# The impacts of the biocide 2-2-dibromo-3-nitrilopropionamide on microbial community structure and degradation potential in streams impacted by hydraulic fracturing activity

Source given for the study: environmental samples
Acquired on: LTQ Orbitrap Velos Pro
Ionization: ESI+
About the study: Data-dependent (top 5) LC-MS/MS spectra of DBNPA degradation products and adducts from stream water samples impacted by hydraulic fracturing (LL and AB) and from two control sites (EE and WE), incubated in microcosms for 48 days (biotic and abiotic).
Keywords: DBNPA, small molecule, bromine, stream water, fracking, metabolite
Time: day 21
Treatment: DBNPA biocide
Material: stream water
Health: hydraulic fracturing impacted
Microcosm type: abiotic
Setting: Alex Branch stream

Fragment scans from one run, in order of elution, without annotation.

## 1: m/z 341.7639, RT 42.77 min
mz,intensity
277.7310,100
277.2295,86
332.2572,58
210.1489,33
331.7558,31
211.1523,24
276.7277,20
227.1755,17
278.2324,14
228.1787,13
332.7588,11
228.1594,7
209.1649,4
229.1628,4
212.1556,4
268.2242,4

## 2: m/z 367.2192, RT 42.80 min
mz,intensity
358.2136,100
358.7153,36
349.2086,13
245.1298,10
209.1649,8
357.7089,6
357.2172,5
349.7101,5
236.1244,4

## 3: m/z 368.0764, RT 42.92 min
mz,intensity
350.0659,100
358.2137,46
358.7153,20
359.2145,11
245.1298,5
349.2085,4
209.1649,4
349.7094,2
322.0350,2

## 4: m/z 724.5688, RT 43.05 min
mz,intensity
707.4726,100
689.4622,22
681.4960,18
608.4044,15
580.4122,7
671.4571,7
680.4536,7
611.3000,6
669.4558,6
704.0836,6
337.6868,5
427.7094,5
344.2550,5
363.9880,5
623.3228,5
215.2573,4
477.9307,4

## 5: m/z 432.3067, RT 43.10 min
mz,intensity
320.9192,100
414.0795,72
322.9160,68
387.0901,58
210.9500,18
208.9533,17
387.1777,13
318.9216,13
321.9236,12
386.0868,7
415.0685,7
149.9751,5
173.0081,5
150.9285,4
279.7516,4
298.2966,4
331.0836,4
269.9244,4
164.1643,4
188.9631,4
414.9462,4
316.6765,4

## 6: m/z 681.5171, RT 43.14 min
mz,intensity
681.5183,100
662.5055,35
436.3369,33
435.3337,19
663.5087,16
336.2285,7
337.2319,6
209.1652,6
453.3641,5
437.3401,5
454.3469,5
644.4949,4
563.4002,4
326.2806,3
210.1684,3
452.3600,3
472.3580,3
327.2842,3
226.1916,3
553.4512,3
210.1492,2
418.3263,2

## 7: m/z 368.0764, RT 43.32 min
mz,intensity
351.0693,100
350.0660,93
337.2122,40
359.2147,8
210.1488,3
359.7159,2

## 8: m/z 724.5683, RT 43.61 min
mz,intensity
707.5072,100
481.3377,17
697.5211,16
471.3540,16
581.3914,13
371.3018,13
453.3427,8
689.4924,7
681.4896,5
580.4374,4
337.2116,4
454.3248,3
608.4021,3
708.8690,3
336.2170,3
346.6629,2
472.4131,2
466.4827,2
281.2929,2
275.8037,2
193.9976,2
185.1452,2

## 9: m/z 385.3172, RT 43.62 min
mz,intensity
368.0765,100
334.7275,33
367.0921,20
335.2290,13
234.1776,13
353.2074,10
350.0640,8
367.2227,6
335.7289,4
314.7112,4
357.0609,4
375.7617,3
193.1394,3
235.1794,3
306.8950,3
150.8830,3
175.0020,2
306.7597,2
167.9369,2
287.1276,2
383.8125,2
305.8179,2

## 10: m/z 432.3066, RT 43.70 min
mz,intensity
320.9191,100
414.0800,77
322.9160,72
387.0905,59
210.9501,20
208.9533,16
321.9221,10
387.1335,9
318.9220,9
387.1819,8
415.0655,7
396.0479,5
386.0873,5
319.9246,5
212.9466,5
335.0032,5
414.8719,4
420.3755,4
261.2604,4
235.2498,4
205.0312,4
239.8321,3

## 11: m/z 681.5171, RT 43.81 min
mz,intensity
681.5190,100
662.5060,69
663.5092,29
436.3374,23
435.3341,12
336.2289,6
453.3644,6
337.2323,5
644.4956,5
454.3475,4
563.4009,4
209.1654,4
452.3605,3
326.2810,3
553.4525,3
327.2846,3
437.3209,3
570.4796,3
437.3391,2
210.1687,2
226.1919,2
472.3585,2

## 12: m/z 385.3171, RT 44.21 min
mz,intensity
375.7598,100
368.0766,57
376.2613,44
334.7277,25
312.2283,15
367.0924,14
376.7632,11
335.2290,11
234.1779,9
353.2065,6
298.1759,5
350.0659,5
367.2216,4
314.7127,3
357.0587,3
312.7292,3
284.1856,3
337.2102,3
317.8801,2
367.0606,2
226.1452,2

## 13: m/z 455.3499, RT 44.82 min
mz,intensity
436.3364,100
437.3392,71
455.3496,37
209.1649,26
210.1682,25
337.2317,20
336.2282,8
226.1914,8
227.1949,7
210.1488,7
418.3258,6
338.2342,6
211.1522,5
435.3336,3
211.1717,3
419.3292,3
327.2836,2
344.3098,2

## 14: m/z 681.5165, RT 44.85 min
mz,intensity
681.5185,100
662.5054,67
436.3371,18
663.5087,17
435.3337,9
336.2286,5
453.3640,5
337.2320,5
644.4952,5
563.4003,4
209.1652,4
454.3473,3
553.4523,3
452.3602,3
326.2807,3
437.3206,3
570.4791,2
327.2844,2
226.1918,2
210.1685,2
418.3264,2
472.3580,2

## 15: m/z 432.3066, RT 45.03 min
mz,intensity
414.0799,100
387.0902,78
320.9192,67
322.9161,47
210.9500,13
208.9535,12
318.9220,12
387.1353,12
415.0800,9
386.0885,8
321.9237,8
396.0526,6
387.1822,5
369.1902,4
106.9883,4
414.1120,4
376.2237,4
193.8461,4
248.0449,3
249.7409,3
389.4153,3
347.3090,3

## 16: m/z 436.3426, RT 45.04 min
mz,intensity
336.2281,100
226.1914,51
337.2315,50
417.3224,33
418.3256,24
209.1649,23
210.1489,19
227.1948,13
210.1682,6
335.2443,5
228.1594,4
211.1522,3
326.2804,3
309.2537,3
182.1539,2

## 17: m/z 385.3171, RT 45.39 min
mz,intensity
368.0766,100
334.7277,23
367.0924,18
353.2076,13
335.2294,10
234.1777,10
350.0662,9
357.0581,5
175.0029,5
367.2225,5
314.7114,4
357.0866,4
362.7704,4
277.0038,3
318.2139,3
302.1951,3
273.2946,2
351.2188,2
172.8637,2
154.9374,2
118.9610,2
371.0426,2

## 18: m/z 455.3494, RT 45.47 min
mz,intensity
436.3362,100
437.3391,69
455.3495,35
210.1682,24
209.1649,22
337.2316,18
336.2281,6
226.1914,6
338.2343,6
227.1948,6
418.3257,5
210.1488,5
211.1521,4
435.3329,4
211.1716,3
419.3289,3
327.2827,2

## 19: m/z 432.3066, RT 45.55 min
mz,intensity
414.0801,100
320.9192,72
387.0907,38
322.9161,37
210.9504,15
208.9534,10
321.9220,8
318.9229,7
414.1478,5
415.0632,4
414.1240,4
387.1787,4
386.8812,4
203.1427,3
327.0512,3
193.1611,3
196.9482,3
429.3671,3
132.9864,3
244.0760,3
125.8346,3
167.0164,3

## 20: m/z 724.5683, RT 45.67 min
mz,intensity
524.1176,100
523.1134,31
506.1050,15
505.1026,9
632.6016,6
706.2151,6
637.9486,6
349.3517,6
538.8505,6
441.7801,6
447.1596,6
400.3040,5
500.8627,5
357.0034,5
240.0924,5
208.7769,5
267.1695,5
317.8332,5
220.7887,5
394.9716,4

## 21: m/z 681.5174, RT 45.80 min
mz,intensity
681.5186,100
662.5054,69
436.3371,18
435.3337,9
336.2286,4
644.4949,4
663.5093,4
453.3640,4
337.2320,4
563.4005,4
209.1653,3
454.3476,3
553.4526,2
452.3601,2
437.3209,2
327.2843,2
326.2808,2
472.3581,1
418.3265,1
570.4793,1

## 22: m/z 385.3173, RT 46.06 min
mz,intensity
368.0765,100
334.7276,25
367.0924,20
335.2289,12
350.0667,9
234.1775,7
357.0869,7
353.2082,6
357.0594,6
362.7706,5
375.7598,3
317.8800,3
335.7306,3
354.2552,3
165.0111,2
122.0144,2
184.1686,2

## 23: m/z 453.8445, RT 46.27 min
mz,intensity
435.3338,100
336.2287,14
209.1653,13
444.3390,9
453.8457,7
226.1918,7
436.3376,5
444.8407,5
210.1493,5
389.8126,4
417.3234,4
343.3073,2

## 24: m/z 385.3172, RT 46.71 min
mz,intensity
368.0766,100
334.7278,27
367.0923,23
335.2293,13
175.0025,10
350.0659,10
357.0586,8
362.7698,7
234.1781,6
357.0861,5
353.2065,4
367.2200,3
210.0787,3
335.7300,3
314.7124,3
356.8828,3
356.1668,2
175.1953,2
338.6809,2
114.8780,2

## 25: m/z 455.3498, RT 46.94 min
mz,intensity
436.3363,100
437.3392,78
455.3496,35
210.1682,26
209.1649,24
337.2315,20
336.2280,8
227.1947,8
226.1913,7
338.2343,7
210.1487,6
418.3261,5
211.1523,5
435.3330,4
211.1716,3
419.3284,3
327.2826,3

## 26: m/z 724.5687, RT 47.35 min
mz,intensity
524.1175,100
523.1140,40
506.1067,39
505.1032,16
706.2026,5

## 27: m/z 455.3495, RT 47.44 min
mz,intensity
436.3365,100
437.3394,55
455.3498,44
209.1649,24
210.1683,23
337.2316,20
226.1915,7
336.2283,6
418.3257,6
227.1948,6
211.1523,5
210.1489,4
338.2341,4
435.3329,3
327.2834,3
211.1717,2
419.3291,2
344.3102,2

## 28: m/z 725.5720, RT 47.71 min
mz,intensity
525.1199,100
524.1171,56
617.1748,39
507.1102,30
707.4696,29
506.1072,27
523.1134,13
404.8885,6
245.2215,6
312.1114,6
684.8845,6
448.2197,6
600.0425,6
302.0756,6
702.0831,6
606.4353,6
528.3365,6
295.1731,5
481.2446,5
270.9023,5
503.2084,5
547.3617,5

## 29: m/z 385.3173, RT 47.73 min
mz,intensity
368.0765,100
334.7278,44
298.1765,23
367.0928,21
335.2296,15
175.0027,10
198.1486,10
234.1774,7
353.2069,7
362.7704,7
357.0593,6
314.7121,6
350.0670,4
367.2712,4
367.2234,3
202.0488,3
338.2976,3
335.7300,3
275.8139,3
313.0941,3
290.7229,2
95.9150,2

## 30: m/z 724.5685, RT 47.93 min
mz,intensity
524.1169,100
523.1139,38
506.1065,33
505.1033,15
616.1718,9
706.2003,5
318.7751,2
708.7642,2
